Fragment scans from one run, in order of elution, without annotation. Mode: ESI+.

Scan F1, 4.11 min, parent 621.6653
productMz = [284.3306,338.3418,621.6642]
int = [100,67,28]

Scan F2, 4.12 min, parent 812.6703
productMz = [184.0755,284.3309,529.3474,627.5289,795.5884,812.6678]
int = [1,60,5,8,1,100]

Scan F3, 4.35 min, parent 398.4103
productMz = [59.0646,71.0879,88.1165,97.0968,100.0748,102.1299,128.0731,280.1992,338.3414,340.3581,342.3410,342.3659,363.3257,380.3391,380.3671,380.4038,381.3768,398.4135]
int = [24,1,3,1,1,2,4,1,7,53,2,2,2,2,4,2,16,100]

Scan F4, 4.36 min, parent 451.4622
productMz = [58.0699,59.0636,60.0842,102.1315,140.1419,284.3335,286.9862,301.1285,350.3392,364.3528,389.2445,391.0078,391.2688,392.2975,393.3801,410.2965,433.4123,451.4600]
int = [2,7,2,1,8,3,1,1,4,1,1,1,3,1,5,2,1,100]

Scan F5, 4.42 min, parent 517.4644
productMz = [59.0649,84.0858,103.0882,126.1058,127.0808,127.0995,135.0772,175.1568,239.0949,265.1728,284.3400,285.3358,323.2230,397.0450,397.1842,413.2709,457.2815,461.3199,482.3965,499.4063,499.4466,517.4657]
int = [1,1,1,2,2,4,1,1,4,3,1,1,3,2,1,2,5,2,3,3,2,100]

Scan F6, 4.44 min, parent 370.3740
productMz = [59.0630,85.1030,88.1152,146.0791,254.2845,258.2093,282.3169,284.3332,296.3358,310.3083,310.3482,312.3263,314.3455,317.3056,328.3222,334.3467,335.3339,352.3193,352.3553,353.1906,353.3412]
int = [25,3,2,2,10,3,14,5,3,5,10,45,3,2,9,8,5,5,100,3,20]

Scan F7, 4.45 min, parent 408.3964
productMz = [71.0873,113.1328,149.0233,167.0338,261.1468,279.1577,349.3268,391.2832,408.3905]
int = [3,2,100,14,3,11,2,60,7]

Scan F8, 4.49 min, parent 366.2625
productMz = [88.1136,110.0596,279.0925,296.3311,331.2168,348.3315,366.2630]
int = [100,3,3,5,2,7,27]

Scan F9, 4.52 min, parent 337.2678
productMz = [59.0624,69.0685,84.0788,107.0844,123.1217,191.1820,201.0414,236.1463,254.1513,279.1048,279.1487,303.3086,319.2445,319.3278,321.3050,321.3235]
int = [100,4,5,5,2,4,3,3,3,4,2,23,4,4,13,12]

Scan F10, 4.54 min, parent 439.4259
productMz = [60.0472,88.1118,102.0911,102.1281,303.3180,321.3207,338.3437,352.3573,379.3763,380.3515,398.2952,421.4183,421.4413,422.4032]
int = [9,5,100,26,3,8,57,39,5,3,4,4,2,19]

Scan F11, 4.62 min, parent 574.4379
productMz = [60.0833,101.1084,102.1286,149.0256,279.1609,305.1322,361.1935,417.2563,473.3188,574.4387]
int = [1,1,40,1,2,1,6,6,17,100]

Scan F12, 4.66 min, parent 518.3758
productMz = [249.0709,305.1306,360.3163,361.1932,417.2561,473.3185,518.3758]
int = [4,13,2,50,49,93,100]

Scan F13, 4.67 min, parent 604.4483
productMz = [86.0971,132.1387,326.3426,604.4556]
int = [3,44,100,73]

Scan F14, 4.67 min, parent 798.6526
productMz = [149.0217,326.2887,326.3417,361.1898,391.2861,417.2595,473.3180,798.6540]
int = [2,2,78,4,9,6,18,100]

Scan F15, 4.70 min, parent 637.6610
productMz = [270.3206,299.3166,300.3292,312.3246,326.3421,334.2352,335.1794,340.3946,453.1302,509.1828,565.2544,620.4940,621.3104,637.6621]
int = [4,3,7,6,94,2,4,2,3,16,10,11,100,30]

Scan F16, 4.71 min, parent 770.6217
productMz = [296.3343,297.3365,298.3101,298.3478,361.1962,380.4312,413.2625,417.2512,473.3136,474.3223,475.3257,492.3684,629.5359,683.2377,683.2679,770.6324]
int = [1,3,41,17,6,3,2,8,21,5,4,1,1,2,2,100]

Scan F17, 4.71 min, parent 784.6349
productMz = [305.1297,312.3614,361.1920,394.2897,417.2543,473.3178,489.3136,506.3368,784.6331]
int = [4,3,19,4,28,100,4,4,83]

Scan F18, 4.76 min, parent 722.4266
productMz = [60.0842,101.1059,102.1287,235.1326,509.1879,549.0500,565.2572,607.5544,621.3085,621.3425,705.4895,722.4299]
int = [1,1,13,1,2,1,2,1,9,2,2,100]

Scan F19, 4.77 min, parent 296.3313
productMz = [121.0286,149.0236,205.0868,279.1589,296.3323]
int = [4,100,15,16,24]

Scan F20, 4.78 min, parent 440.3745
productMz = [59.0637,114.0955,180.9831,252.2616,310.3041,338.3645,338.3751,352.2456,352.3583,353.3604,356.3116,382.4034,394.3975,394.4392,408.3938,422.4455,423.2329,423.3292,423.3545,423.4077,423.4324,440.3789]
int = [3,3,2,3,3,2,2,2,16,47,2,4,2,4,2,3,2,4,4,3,2,100]

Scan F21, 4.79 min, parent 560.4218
productMz = [88.1131,338.3404,442.3656,484.4210,502.4288,560.4246]
int = [18,3,1,2,17,100]

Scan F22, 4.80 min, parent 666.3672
productMz = [185.1505,301.1358,314.3457,315.3396,326.3323,340.3578,341.3513,368.4260,371.3096,388.1736,388.3480,388.3794,453.1419,509.1781,525.4827,551.5115,565.2457,608.3510,621.3087,621.3311,631.5710,666.3662]
int = [2,4,3,3,3,4,3,2,3,2,3,3,5,4,2,3,2,5,33,14,3,100]

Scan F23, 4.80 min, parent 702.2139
productMz = [147.0636,167.0575,207.0348,223.0628,266.9992,281.0508,284.3381,297.0818,315.0951,341.0162,352.3582,355.0709,371.0999,389.1012,429.0896,445.1186,519.1366,651.1509,667.1627,667.1880,685.1848,702.2172]
int = [2,1,2,10,8,7,3,5,3,19,1,36,41,1,29,31,4,3,4,7,2,100]

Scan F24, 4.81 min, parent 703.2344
productMz = [223.0642,266.9978,267.9990,281.0503,282.0438,284.3425,297.0856,298.0851,316.0917,341.0148,342.0168,355.0617,356.0728,371.1024,372.1015,429.0880,430.0771,430.0934,445.1275,446.1190,668.1780,686.1679]
int = [26,14,11,27,10,10,14,11,14,31,27,52,75,63,100,51,10,55,18,92,16,11]

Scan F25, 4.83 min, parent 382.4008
productMz = [57.0737,59.0636,60.0541,71.0909,83.0886,95.0844,102.1250,103.0884,103.1307,114.0901,270.3178,284.2947,284.3150,322.3012,323.1552,324.3303,354.3720,364.2226,364.3463,364.3728,365.3294,382.4021]
int = [1,3,1,2,2,1,1,1,2,1,2,5,3,1,2,4,4,2,3,14,3,100]

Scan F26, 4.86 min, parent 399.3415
productMz = [74.1007,88.1142,102.1271,129.0545,175.0202,199.0746,255.1986,283.3113,284.2814,297.3212,299.1676,299.3147,317.1199,325.3363,326.3402,338.9673,339.3466,342.3431,343.3391,354.3636,367.3801,382.3691]
int = [8,11,8,7,8,5,6,4,4,5,6,7,4,5,5,9,11,25,100,10,7,13]

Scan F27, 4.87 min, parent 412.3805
productMz = [59.0632,69.0749,125.0954,166.1609,264.2623,282.3108,284.2964,296.3364,324.3274,326.3356,326.3541,352.2441,352.3037,354.3747,367.3348,394.3609,394.4498,395.3840,395.4100,412.3796]
int = [45,3,4,3,5,3,41,6,18,4,3,3,2,100,3,8,3,13,6,71]

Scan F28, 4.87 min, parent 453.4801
productMz = [88.1156,102.1266,128.0765,257.2590,282.3120,296.3109,340.3646,352.2600,352.3595,354.3698,354.3864,366.3754,393.1026,413.2684,419.3969,435.3357,435.4252,435.4689,436.3922,436.4075,436.4281,453.4810]
int = [5,1,3,4,2,2,2,2,14,1,5,4,1,3,3,2,3,1,2,4,4,100]

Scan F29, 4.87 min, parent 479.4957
productMz = [58.0689,59.0642,88.1137,89.0773,89.1169,140.1430,251.0694,251.0831,308.1521,309.1653,366.3805,392.3684,421.2800,421.3835,461.4662,479.4919]
int = [3,3,100,2,24,5,2,4,2,4,2,3,52,4,8,76]

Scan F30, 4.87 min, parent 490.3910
productMz = [100.1140,249.0665,305.1293,361.1942,417.2547,473.3181]
int = [2,4,14,47,40,100]

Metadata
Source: Mus musculus
Strain: C57BL/6
Treatment: control diet
Time: 24 weeks of age
Material: dorsal root ganglia
Study: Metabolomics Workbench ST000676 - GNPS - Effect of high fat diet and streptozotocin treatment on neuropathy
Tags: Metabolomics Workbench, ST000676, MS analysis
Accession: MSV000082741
